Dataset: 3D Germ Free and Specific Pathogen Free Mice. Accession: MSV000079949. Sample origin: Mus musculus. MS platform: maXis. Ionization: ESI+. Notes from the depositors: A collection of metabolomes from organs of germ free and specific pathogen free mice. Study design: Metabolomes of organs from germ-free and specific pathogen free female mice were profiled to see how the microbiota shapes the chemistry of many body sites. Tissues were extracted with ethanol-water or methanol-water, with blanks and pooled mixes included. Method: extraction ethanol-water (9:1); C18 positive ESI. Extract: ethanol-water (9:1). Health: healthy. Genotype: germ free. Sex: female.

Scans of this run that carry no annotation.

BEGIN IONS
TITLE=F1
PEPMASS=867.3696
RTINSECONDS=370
67.0563 9
87.1090 13
140.9669 11
184.0811 21
203.1047 10
230.1057 11
231.1260 10
355.8977 8
416.7664 9
437.1897 19
438.1927 11
452.3419 9
453.1665 100
453.7635 16
454.1706 38
455.1649 30
534.3228 9
586.2552 9
614.1733 9
675.1718 9
809.4185 10
849.0100 9
END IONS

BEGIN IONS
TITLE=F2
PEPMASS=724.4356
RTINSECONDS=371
127.0954 8
141.1156 9
185.0787 8
228.1709 8
229.1508 8
236.8575 8
273.1349 9
307.2256 8
309.2043 8
309.2742 9
327.1763 10
437.1910 100
438.1939 27
439.1915 14
453.1657 11
473.1610 10
511.1183 8
536.1346 9
542.2598 8
573.1890 8
625.0242 9
634.9830 10
END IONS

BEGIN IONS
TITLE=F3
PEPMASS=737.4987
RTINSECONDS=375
134.0933 11
184.0791 26
201.0280 14
248.2119 13
255.1273 14
320.1139 13
353.1694 10
391.8523 11
414.2706 10
423.1786 10
425.2339 10
437.1951 10
438.1949 10
543.1587 14
563.1115 11
590.1317 12
594.5875 10
615.0411 10
639.1580 10
658.0001 11
690.0308 10
737.5037 100
END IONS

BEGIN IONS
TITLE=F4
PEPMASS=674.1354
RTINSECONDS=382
104.1114 18
129.0592 16
268.9070 16
291.0952 18
336.9308 17
359.2255 19
376.3127 16
382.2629 15
403.1348 16
442.3231 19
486.1079 21
498.2840 17
499.9182 17
521.1434 27
522.1282 19
551.0112 19
585.1342 16
614.1775 50
614.6462 16
616.1694 100
617.1745 69
656.1573 25
END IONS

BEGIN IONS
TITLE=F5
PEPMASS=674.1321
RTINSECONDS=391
196.8227 3
357.2116 3
393.2580 3
435.0333 3
463.0717 3
521.1380 11
539.1540 4
552.8563 3
557.1624 6
594.1693 12
612.1850 4
614.1750 8
615.1845 3
616.1744 100
616.2491 7
616.2866 4
617.1774 44
618.1805 7
620.9661 3
638.1658 5
656.1714 10
657.1668 8
END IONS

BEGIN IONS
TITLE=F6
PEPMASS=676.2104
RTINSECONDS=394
95.1056 4
121.1128 4
184.0748 10
307.2188 7
309.2115 4
500.1808 4
521.1405 9
522.1307 5
594.1632 7
614.1862 5
614.7599 4
615.2066 8
616.1751 100
616.6047 6
617.1775 31
618.1803 12
619.1824 6
620.1613 4
634.1949 4
635.1888 4
656.1634 9
657.1763 9
END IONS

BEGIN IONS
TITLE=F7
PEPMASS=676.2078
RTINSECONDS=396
104.1117 5
184.0758 4
275.0668 4
305.8231 5
337.1935 5
390.0911 5
449.1344 5
498.3195 5
507.2250 5
521.1447 9
522.1428 6
573.1510 5
594.1708 12
605.7438 5
612.1956 5
614.1837 15
616.1741 100
617.1813 52
618.1730 6
634.1891 7
635.1867 5
656.1596 18
END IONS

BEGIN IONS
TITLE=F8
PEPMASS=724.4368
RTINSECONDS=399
56.0555 13
60.9026 13
140.0691 12
152.1643 11
184.0748 100
185.0774 12
215.9882 12
390.2440 13
392.2453 11
394.1926 13
394.2676 13
474.0216 12
478.3246 11
488.2576 13
527.0687 13
570.3842 11
616.1778 36
626.2719 12
628.1736 13
632.1757 22
690.3380 11
724.4383 19
END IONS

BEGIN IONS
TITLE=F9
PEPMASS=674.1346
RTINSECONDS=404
127.0774 9
184.0718 28
270.1273 11
304.1635 8
349.1797 14
365.2205 9
367.1871 9
367.2709 12
401.7589 9
503.2392 9
588.4758 9
595.0086 10
615.1765 10
616.1769 100
616.2722 17
617.1733 25
635.1882 10
638.1599 15
638.2681 9
656.1631 26
657.1697 12
674.1284 17
END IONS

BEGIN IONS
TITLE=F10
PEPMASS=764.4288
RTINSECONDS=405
104.8488 13
169.0514 15
184.0759 100
204.0377 13
296.1669 13
311.1261 12
330.1709 14
365.1749 13
370.6539 14
391.2418 13
392.2469 13
417.2492 13
454.3073 12
477.3427 13
494.2540 13
496.3421 16
619.4208 15
654.6432 14
683.1857 14
728.4000 17
761.4021 18
764.4288 16
END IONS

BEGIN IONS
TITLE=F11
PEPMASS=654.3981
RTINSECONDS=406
137.0604 5
159.0698 4
184.0758 51
185.0794 4
217.1088 4
236.9923 5
270.1146 4
461.7167 4
494.1839 4
512.4048 4
550.3306 5
557.1601 12
557.2170 4
558.1686 5
567.4026 4
614.1792 17
614.6270 5
615.1805 5
616.1753 100
617.1827 33
618.3718 5
635.2140 4
END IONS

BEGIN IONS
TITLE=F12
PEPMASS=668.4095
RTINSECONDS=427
69.0532 11
86.1040 24
102.0771 17
147.0828 12
157.0678 12
184.0759 100
185.0873 15
186.0887 12
210.0928 12
280.9928 12
306.2088 12
323.8980 14
330.9081 12
349.2307 12
393.2617 14
395.2075 14
510.0849 14
511.9453 16
612.2186 13
616.1826 22
617.1569 13
618.3754 20
END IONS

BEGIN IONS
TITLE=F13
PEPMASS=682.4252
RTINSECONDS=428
97.0459 9
130.0410 10
167.0749 10
171.1018 8
184.0755 100
195.0612 11
214.1662 8
232.1756 8
276.0334 8
310.1100 8
313.2615 8
341.2903 8
351.8253 11
368.2810 12
381.1985 8
384.1967 10
478.3246 8
506.1999 9
508.2817 13
575.1702 9
632.3997 14
679.4512 8
END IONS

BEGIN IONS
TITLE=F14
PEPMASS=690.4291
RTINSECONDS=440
79.0162 13
131.0531 11
160.0994 17
184.0762 100
188.1092 12
197.0879 12
223.1310 11
258.2517 13
319.0658 11
341.3097 17
342.6548 15
349.2339 15
393.3493 13
397.2303 13
435.9961 10
483.2422 10
489.4189 14
508.3187 11
609.3314 13
633.2471 12
674.3931 11
690.4278 23
END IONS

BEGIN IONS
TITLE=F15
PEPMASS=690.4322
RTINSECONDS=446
104.1135 13
111.1212 13
145.0699 13
161.0313 12
161.0641 15
183.1209 14
184.0762 100
185.0812 15
198.1189 13
203.0539 13
236.1303 13
286.1079 13
295.1727 12
309.1297 13
324.6826 13
338.1035 13
409.2770 13
415.2262 13
503.0081 13
673.4124 13
688.4272 14
690.4242 21
END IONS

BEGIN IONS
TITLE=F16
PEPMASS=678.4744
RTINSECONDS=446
121.0757 14
128.1554 9
133.0918 8
135.0864 12
149.1004 8
167.0546 8
170.0663 11
184.0766 100
185.0764 9
239.1701 9
247.2201 8
291.2382 10
294.9474 9
346.2073 8
421.1652 9
443.2815 8
463.1104 9
470.2000 8
495.2187 8
535.3242 11
616.1964 9
617.2766 8
END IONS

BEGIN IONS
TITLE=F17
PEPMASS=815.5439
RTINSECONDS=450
104.1135 8
141.1677 8
184.0765 28
249.0550 9
256.9370 8
297.1430 9
301.1431 8
319.2360 10
376.8067 8
449.3328 7
497.3308 8
537.3940 100
537.4501 17
538.4000 30
538.5101 10
539.4018 11
540.3818 8
542.1214 8
546.3562 17
547.3483 11
657.4240 9
755.4086 11
END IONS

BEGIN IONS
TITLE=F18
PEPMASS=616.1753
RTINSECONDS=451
105.0750 14
109.1105 13
110.0239 11
146.9914 11
191.1144 14
319.2213 18
335.1237 17
337.2741 11
339.8417 14
363.2936 12
387.3245 12
433.2417 13
435.2531 13
475.2868 13
478.3209 11
555.1677 11
557.1595 26
558.1677 23
573.2830 15
573.3702 11
614.1821 17
616.1729 100
END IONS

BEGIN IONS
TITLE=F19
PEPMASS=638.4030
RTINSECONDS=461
100.0114 5
108.8679 5
123.1227 4
125.0057 5
184.0761 100
184.1081 4
185.0770 13
203.1078 4
290.9058 4
311.2502 5
315.2515 7
337.1941 5
341.3047 11
342.3144 5
347.2337 4
348.2114 4
449.2531 4
495.3557 6
537.3882 4
632.6121 5
636.3904 5
638.4091 11
END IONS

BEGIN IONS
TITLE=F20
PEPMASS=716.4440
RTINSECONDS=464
86.1028 13
106.0736 11
117.0739 14
154.9749 11
155.0145 17
159.1374 13
184.0762 100
202.1314 13
204.0463 13
239.1237 11
261.0431 18
296.1979 13
338.9553 13
358.1701 15
365.2084 12
380.7720 12
385.1717 13
395.2236 12
439.3393 18
475.3473 11
537.3828 14
716.4473 11
END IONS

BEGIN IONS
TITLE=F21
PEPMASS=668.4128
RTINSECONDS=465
83.0956 13
109.0772 13
137.0633 25
137.1359 14
167.0749 16
184.0768 45
193.0896 12
293.1914 15
297.2386 13
298.2813 13
330.1492 14
341.2999 24
342.3046 13
366.2924 25
368.2578 13
369.2086 14
374.1985 12
477.3510 100
478.3540 32
479.3644 13
650.4995 14
666.4579 20
END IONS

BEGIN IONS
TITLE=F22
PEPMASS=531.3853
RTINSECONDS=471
79.0002 10
89.0130 13
105.0053 8
116.0246 9
143.0209 24
181.8988 9
208.9995 8
235.0896 9
246.9544 10
252.8936 10
254.1628 8
285.1165 9
294.0670 8
295.1861 8
317.2075 8
329.2182 9
330.2128 9
331.3134 9
351.1697 9
487.2043 9
491.2758 8
531.3837 100
END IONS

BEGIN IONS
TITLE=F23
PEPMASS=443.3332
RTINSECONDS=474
82.9545 9
132.1075 7
133.0963 14
142.1354 6
184.0764 16
196.9790 8
223.2052 7
242.1737 8
253.1010 8
255.1782 7
260.0532 8
264.1111 10
295.0498 10
295.0942 8
312.1899 8
315.2036 8
317.1194 7
324.0954 7
330.2112 10
344.3273 6
360.2653 9
443.3330 100
END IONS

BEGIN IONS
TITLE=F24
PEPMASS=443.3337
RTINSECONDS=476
46.8990 6
95.0940 12
107.0565 7
119.0502 8
135.1196 9
140.0741 7
142.9517 8
151.0143 7
184.0737 12
233.1402 7
241.2465 6
243.1335 8
243.2079 8
260.0563 6
267.2668 6
321.2103 8
380.6870 8
387.8176 7
399.2174 7
414.8494 8
440.2314 6
443.3334 100
END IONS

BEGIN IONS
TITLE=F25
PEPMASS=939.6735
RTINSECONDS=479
138.9073 4
153.0313 4
184.0728 4
204.0948 3
294.8996 4
403.8620 4
421.2794 4
421.3325 5
422.2470 5
425.2126 5
425.2648 13
426.2763 9
426.3169 4
499.1790 4
529.7382 4
537.3945 100
538.3956 32
539.3926 9
540.3937 5
541.1409 4
583.3091 4
937.5617 3
END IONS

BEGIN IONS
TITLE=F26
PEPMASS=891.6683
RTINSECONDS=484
111.9376 9
117.0760 8
144.0683 8
177.0074 8
184.0776 25
204.0860 8
269.1743 10
363.2781 8
377.2634 24
377.3021 8
381.2297 8
401.2724 20
401.3168 9
465.3540 8
466.1005 8
537.3937 100
538.3979 18
541.3852 10
646.3187 10
727.4523 8
744.4390 8
834.5337 8
END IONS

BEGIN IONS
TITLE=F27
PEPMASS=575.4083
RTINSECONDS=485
89.0674 16
143.0241 14
149.0275 15
170.1205 15
173.1360 16
178.1172 13
185.1652 14
210.0871 15
221.0097 13
249.1144 12
277.2105 12
294.3192 12
297.1359 12
348.1625 16
357.1475 12
361.2010 17
401.2571 13
404.1971 13
419.2047 13
425.2615 15
555.2327 14
575.4129 100
END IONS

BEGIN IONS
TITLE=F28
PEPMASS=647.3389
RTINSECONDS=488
132.1050 13
133.0342 8
139.1157 8
143.0193 8
175.1163 7
184.0759 100
185.0787 8
251.1264 10
277.0053 9
291.2275 16
293.1315 8
296.1602 7
325.2627 8
335.2594 10
341.3051 9
347.1964 13
348.2849 8
363.1342 8
378.2656 8
547.2381 9
645.4238 8
647.3412 81
END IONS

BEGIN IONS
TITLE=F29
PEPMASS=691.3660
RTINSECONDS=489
89.0190 13
125.0022 12
135.0063 12
142.9468 11
159.0822 11
184.0746 44
207.9934 19
220.0504 16
231.0233 12
239.1453 13
280.2638 13
303.2146 11
305.1873 11
333.2339 14
335.1964 14
337.2398 12
338.2567 12
339.2298 11
377.2668 25
499.3763 11
503.3287 15
691.3645 100
END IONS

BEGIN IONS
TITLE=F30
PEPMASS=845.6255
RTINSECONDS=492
87.0552 6
170.0842 4
184.0769 34
192.1125 4
195.1390 5
232.0728 4
275.1393 4
309.1064 4
314.2652 4
331.2235 26
332.2301 9
333.2309 5
356.2277 3
419.9825 5
439.1015 4
478.3269 5
529.3990 4
537.3931 100
538.3980 26
539.3927 9
648.4481 4
787.4449 4
END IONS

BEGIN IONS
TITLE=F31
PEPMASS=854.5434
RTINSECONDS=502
86.1045 11
125.0020 17
143.0393 9
171.0731 10
180.8947 12
184.0752 100
185.1055 10
211.0878 10
221.1217 9
242.2875 8
277.1804 10
339.1028 9
339.2440 10
364.2824 8
368.9066 9
537.3914 31
538.3894 13
539.3990 14
669.4753 11
760.7927 10
836.5314 15
854.5513 17
END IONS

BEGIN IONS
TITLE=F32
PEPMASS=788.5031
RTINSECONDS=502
85.0308 12
86.1027 12
137.0275 13
184.0760 100
184.1113 13
186.0874 27
259.1333 12
270.1565 17
283.1526 12
291.1932 13
330.1670 13
349.2162 15
389.2430 13
392.7294 15
406.3376 14
437.1869 13
537.3892 21
538.4331 14
538.5669 14
593.3557 12
605.5460 23
754.5222 23
END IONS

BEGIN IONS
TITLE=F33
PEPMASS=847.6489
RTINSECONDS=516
184.0762 26
208.1014 5
231.0962 5
292.2093 5
332.2374 6
333.2423 40
333.3158 6
334.2488 13
337.1039 9
348.1892 5
389.8446 5
395.2520 5
421.2920 5
536.7158 5
537.3948 100
538.2689 7
538.3987 27
539.3904 26
790.2218 5
794.4951 5
828.5154 7
844.5317 8
END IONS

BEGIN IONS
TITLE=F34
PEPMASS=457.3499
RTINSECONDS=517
113.0616 7
129.0098 14
149.1418 8
206.0163 16
209.0459 7
222.1257 9
222.9292 10
241.0708 7
246.0529 8
247.2111 8
251.1206 7
269.1292 7
313.1462 11
329.2224 7
344.2185 11
357.1595 8
376.3289 9
407.3333 8
432.3100 8
443.3112 7
455.3027 8
457.3453 100
END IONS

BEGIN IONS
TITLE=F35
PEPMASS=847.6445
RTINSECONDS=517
99.0596 9
164.9215 9
177.1294 9
184.0750 52
185.0818 9
276.1960 9
329.1575 9
329.1972 9
332.2476 9
333.2402 33
334.2804 12
335.2187 13
337.2138 12
341.2964 14
363.1577 9
499.2750 9
537.3934 100
538.3990 45
539.3975 15
672.4777 9
814.5237 9
828.5477 9
END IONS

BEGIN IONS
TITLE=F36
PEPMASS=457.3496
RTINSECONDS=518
97.1048 11
99.0872 11
119.0914 13
138.0629 14
145.1058 11
179.8593 13
183.1074 10
183.1427 9
195.0948 12
204.1317 12
242.7338 16
245.7472 10
253.1088 16
278.2609 11
319.2680 11
321.1319 11
321.3100 19
339.2960 9
340.3379 9
345.4162 15
411.3143 12
457.3482 100
END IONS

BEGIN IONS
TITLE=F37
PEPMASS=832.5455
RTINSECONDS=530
81.0825 11
96.0852 15
111.0480 12
164.0165 11
167.1164 11
170.0352 12
184.0775 100
185.0789 14
281.1101 13
319.2277 10
319.2649 12
335.2113 12
467.3339 11
505.3919 11
537.3994 35
538.3741 15
671.6497 14
673.6036 12
689.4916 18
715.4351 11
830.5519 44
832.5553 18
END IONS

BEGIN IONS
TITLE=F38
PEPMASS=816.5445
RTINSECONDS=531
125.0104 11
170.0636 10
172.1436 9
175.1585 13
184.0756 100
192.9821 10
221.1340 11
289.1823 11
307.1805 10
339.2835 13
340.3549 10
366.1407 9
378.2801 12
398.3797 10
537.3912 45
538.3942 14
539.3947 9
637.4705 9
655.4908 11
657.5117 14
679.5075 12
814.6448 10
END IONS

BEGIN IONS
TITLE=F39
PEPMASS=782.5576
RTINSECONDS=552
46.9262 8
54.0223 7
107.9715 7
140.8489 7
184.0767 100
184.1051 12
185.0815 13
202.0578 8
205.0668 7
206.8669 7
251.0948 7
266.1432 6
269.1807 8
313.2838 6
376.2199 8
383.8851 7
385.1714 6
438.9805 6
444.0051 7
538.3992 8
599.4681 8
645.6367 7
END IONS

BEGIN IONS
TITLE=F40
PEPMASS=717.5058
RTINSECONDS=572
108.0957 18
117.0951 18
184.0761 100
185.0867 14
204.1575 19
215.1483 20
222.1405 12
233.1776 17
234.1766 15
266.2024 13
273.1848 19
296.1746 15
345.2282 13
349.2855 14
361.3153 13
375.3309 15
451.2992 15
472.3063 15
563.3953 14
600.4436 13
658.4192 13
677.4272 14
END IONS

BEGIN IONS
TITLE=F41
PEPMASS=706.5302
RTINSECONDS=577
125.0043 6
165.0870 6
183.8286 8
184.0770 100
184.8976 7
185.0855 14
185.1134 8
189.0915 6
200.1156 7
262.1726 7
335.2032 7
353.2398 7
357.1548 8
418.8097 6
495.2708 6
533.3577 6
585.2443 8
641.4004 6
660.2803 7
690.3710 6
703.4803 6
704.5117 7
END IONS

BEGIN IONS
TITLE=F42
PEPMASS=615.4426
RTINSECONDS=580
95.0941 11
123.0478 11
123.0853 10
128.1218 14
142.9115 15
143.1468 11
184.8818 13
236.9713 11
238.0956 12
268.8293 15
278.1618 10
300.1561 11
307.2576 10
319.1441 14
328.1234 15
383.2593 11
421.2472 10
431.0793 11
569.3560 11
612.8944 12
613.4113 18
615.4409 100
END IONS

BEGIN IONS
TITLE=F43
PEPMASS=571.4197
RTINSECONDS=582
54.9349 15
109.1108 12
124.0908 12
133.0970 13
165.1668 13
235.9719 15
275.1994 14
283.1237 16
293.1890 12
296.1440 13
301.1559 14
345.2580 16
374.1536 13
397.3378 13
400.4424 12
432.3889 14
447.3008 13
487.4338 12
528.4908 13
569.5225 12
569.5699 15
571.4183 100
END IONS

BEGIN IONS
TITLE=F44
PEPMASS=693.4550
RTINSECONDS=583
185.0846 8
193.0846 6
200.1246 7
211.0975 14
249.1119 6
267.0918 7
387.2586 6
391.6758 6
421.2269 7
437.2145 11
505.3481 13
506.3474 10
506.4385 7
507.3470 8
551.5212 6
585.3568 6
634.1483 6
668.3930 6
691.3567 6
691.4518 11
691.5124 6
693.4545 100
END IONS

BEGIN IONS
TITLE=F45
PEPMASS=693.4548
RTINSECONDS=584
124.0973 15
157.1255 16
169.0491 12
211.0971 12
221.1194 11
227.1216 15
242.2879 13
288.0851 12
307.2226 11
329.2511 14
331.1656 11
355.2423 12
364.1696 11
367.3098 11
437.2176 13
441.2834 12
467.2694 13
505.3458 23
506.3521 12
551.5021 18
691.4643 33
693.4525 100
END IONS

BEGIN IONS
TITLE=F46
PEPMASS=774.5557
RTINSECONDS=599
124.1147 11
136.0845 12
155.1084 11
167.1159 14
184.0748 100
185.0855 18
185.1624 11
191.9036 12
201.1292 13
219.2106 12
247.1247 16
275.1885 12
414.3063 14
433.2268 13
447.1730 12
482.7867 12
497.3433 12
633.5051 21
634.5247 21
756.5585 25
757.5516 17
774.5513 13
END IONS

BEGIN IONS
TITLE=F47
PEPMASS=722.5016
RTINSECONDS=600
113.1393 17
148.9810 13
155.0141 15
162.9128 12
184.0757 50
185.0837 12
214.1396 14
235.1712 14
242.2841 13
314.9872 15
324.1479 12
341.3043 15
342.3149 14
346.2208 13
497.2906 14
553.3781 15
583.5229 20
641.9028 13
662.4108 13
685.4282 100
686.4280 27
720.4940 19
END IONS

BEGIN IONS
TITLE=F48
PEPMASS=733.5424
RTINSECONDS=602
45.0689 15
115.0822 14
117.0996 12
184.0470 17
184.0757 95
305.1974 19
308.2959 13
310.9542 12
334.1559 14
351.1731 14
410.1815 13
417.2328 15
421.2378 14
468.9757 13
476.2921 13
534.4555 13
578.8898 13
688.4380 13
730.5128 13
730.5917 18
731.5125 15
733.5420 100
END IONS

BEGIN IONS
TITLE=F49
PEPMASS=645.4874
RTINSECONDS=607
87.0515 15
90.0722 13
141.1015 11
157.1053 15
222.1548 12
244.8472 13
265.1358 12
270.9710 13
287.1575 11
289.9737 13
326.8024 11
335.1598 13
374.2294 11
380.9891 12
410.8423 12
495.2402 15
557.4317 12
588.5531 11
596.5809 12
602.9560 11
643.4331 12
645.4865 100
END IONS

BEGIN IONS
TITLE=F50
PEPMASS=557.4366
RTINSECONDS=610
87.0503 16
169.0899 13
177.1270 14
189.0148 11
224.0636 12
233.9750 10
242.8509 13
276.1652 12
303.1482 11
308.1176 13
343.6958 11
359.1332 10
369.8120 11
407.1913 11
433.3158 12
451.1876 12
478.6850 12
515.3209 17
518.6094 12
520.3401 14
555.3867 12
557.4399 100
END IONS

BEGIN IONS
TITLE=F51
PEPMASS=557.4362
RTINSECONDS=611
87.0515 8
99.0850 6
123.1246 7
133.0869 7
145.0864 6
183.0775 7
219.1753 7
226.9563 8
304.9232 7
313.2298 7
321.1421 8
331.2227 6
340.0098 7
342.9706 7
355.1141 6
356.1975 6
394.2517 7
442.2935 6
500.3269 8
513.4171 13
555.4292 7
557.4349 100
END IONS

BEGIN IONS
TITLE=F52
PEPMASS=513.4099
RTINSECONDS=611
136.0962 8
148.0898 8
179.0654 8
179.1532 8
253.1337 8
275.1061 7
283.2611 8
297.0775 8
311.1155 8
319.2249 8
327.1977 8
343.1546 9
343.8288 8
345.1570 7
345.2457 10
405.0966 10
411.2209 9
424.3196 7
426.8047 7
435.1364 9
465.2882 9
513.4091 100
END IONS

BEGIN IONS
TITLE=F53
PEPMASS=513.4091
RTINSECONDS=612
106.0920 6
125.1066 6
162.9094 7
175.1084 6
184.8895 6
185.1193 6
194.0604 6
228.2340 7
229.2381 7
247.0450 6
254.2578 8
283.2701 7
287.1407 7
295.1895 7
347.1729 8
357.1851 7
379.9849 6
426.7927 6
469.3033 15
502.9050 6
511.4330 6
513.4106 100
END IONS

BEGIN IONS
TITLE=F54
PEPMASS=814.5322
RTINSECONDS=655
87.0525 59
115.1077 24
117.0968 40
145.0917 24
146.1007 22
175.1370 27
200.1251 79
203.1252 67
208.0146 26
229.1436 36
258.1669 49
285.8817 22
287.1914 27
316.6901 24
319.2082 49
323.1646 21
345.2279 22
399.2364 32
515.3053 25
811.1255 22
812.5537 44
814.5282 100
END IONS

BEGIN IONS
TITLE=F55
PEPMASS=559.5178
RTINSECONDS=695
109.1047 18
110.0409 22
148.9844 19
158.9726 24
162.0499 23
182.9735 19
187.1377 23
193.0214 20
216.9192 22
221.1111 19
283.1475 18
287.1183 19
311.8889 24
343.1636 19
409.0892 18
423.0165 22
501.3658 19
516.3335 19
555.1415 20
557.4423 24
557.4878 28
559.5205 100
END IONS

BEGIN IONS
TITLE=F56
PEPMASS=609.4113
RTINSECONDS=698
117.1020 26
210.9989 23
215.1480 25
231.1021 26
268.3306 28
276.9958 25
282.3147 100
283.3105 25
290.0011 21
293.2259 24
299.3058 21
313.8992 22
360.1935 27
397.2222 23
430.9798 20
437.3667 26
453.2306 23
469.3598 21
550.8859 26
589.3691 20
607.5531 27
607.7177 26
END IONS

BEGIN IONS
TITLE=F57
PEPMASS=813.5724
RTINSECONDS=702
134.0229 12
160.9719 13
229.1556 15
246.1167 12
274.9338 12
298.1671 11
301.1402 14
304.9744 13
330.7446 12
344.7686 13
349.0635 13
403.2298 11
407.7852 13
408.0461 13
511.3606 11
515.2789 12
534.2599 26
535.2654 62
536.2803 19
536.3276 12
699.1253 13
813.5725 100
END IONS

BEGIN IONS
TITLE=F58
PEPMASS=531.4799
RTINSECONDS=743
80.9568 12
90.9816 13
158.9686 11
175.1525 12
212.8614 12
213.0093 16
245.0796 14
259.1205 13
266.0905 15
284.8030 12
285.0281 13
304.9569 11
305.0992 12
324.8887 12
329.0450 11
386.2828 14
417.1991 12
427.2469 12
529.2932 12
529.3358 27
529.4167 19
531.4820 100
END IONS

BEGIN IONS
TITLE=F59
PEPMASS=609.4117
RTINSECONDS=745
87.0513 11
117.0964 12
118.9956 10
133.0889 9
171.9267 15
196.8751 10
200.1265 10
216.9219 11
267.9879 10
272.0054 10
282.3164 34
301.2889 9
336.9264 10
346.9462 9
355.1135 10
370.7872 9
387.1512 10
391.0331 9
439.0464 12
521.5875 14
607.4529 14
609.4138 100
END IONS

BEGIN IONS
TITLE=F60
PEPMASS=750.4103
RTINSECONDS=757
156.0418 15
162.0554 13
243.9414 15
266.8948 13
274.8873 14
274.9290 18
364.9002 13
369.2495 18
385.1390 18
414.9125 16
430.9987 16
439.0544 15
482.1266 14
511.9220 13
559.0026 14
610.5028 17
709.3856 79
709.4681 22
710.3854 56
711.3821 100
712.3850 21
747.5003 13
END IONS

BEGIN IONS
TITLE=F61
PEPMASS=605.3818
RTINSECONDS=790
101.0018 7
101.0758 8
143.0209 7
144.1188 7
163.0000 7
171.0478 8
198.0297 9
200.9710 8
255.1722 7
282.3061 7
288.1866 7
304.8131 7
348.0930 7
350.1320 7
402.9523 8
525.2192 10
537.3928 100
538.3962 37
539.3992 18
540.4137 10
559.3921 7
603.4094 14
END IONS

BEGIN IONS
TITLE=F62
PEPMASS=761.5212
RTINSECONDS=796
81.0787 7
123.0628 8
124.0399 25
184.0796 24
185.0811 11
200.1266 8
211.2380 7
226.9471 7
242.2840 11
244.2872 7
247.1174 100
248.1187 19
352.8983 7
406.9226 7
446.1979 9
462.0231 9
537.3888 40
537.4924 8
538.3932 16
580.4974 8
619.6047 18
620.6064 10
END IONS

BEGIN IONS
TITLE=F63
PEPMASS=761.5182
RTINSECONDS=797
96.0983 8
96.9340 9
124.0390 20
124.0988 11
139.0355 7
184.0717 28
185.0807 8
196.9724 9
215.1470 8
235.8420 8
242.2856 12
247.1159 100
247.1521 10
248.1174 19
417.2315 8
423.1808 7
428.7439 7
430.6971 9
482.7722 8
537.3923 40
538.3922 21
619.5954 9
END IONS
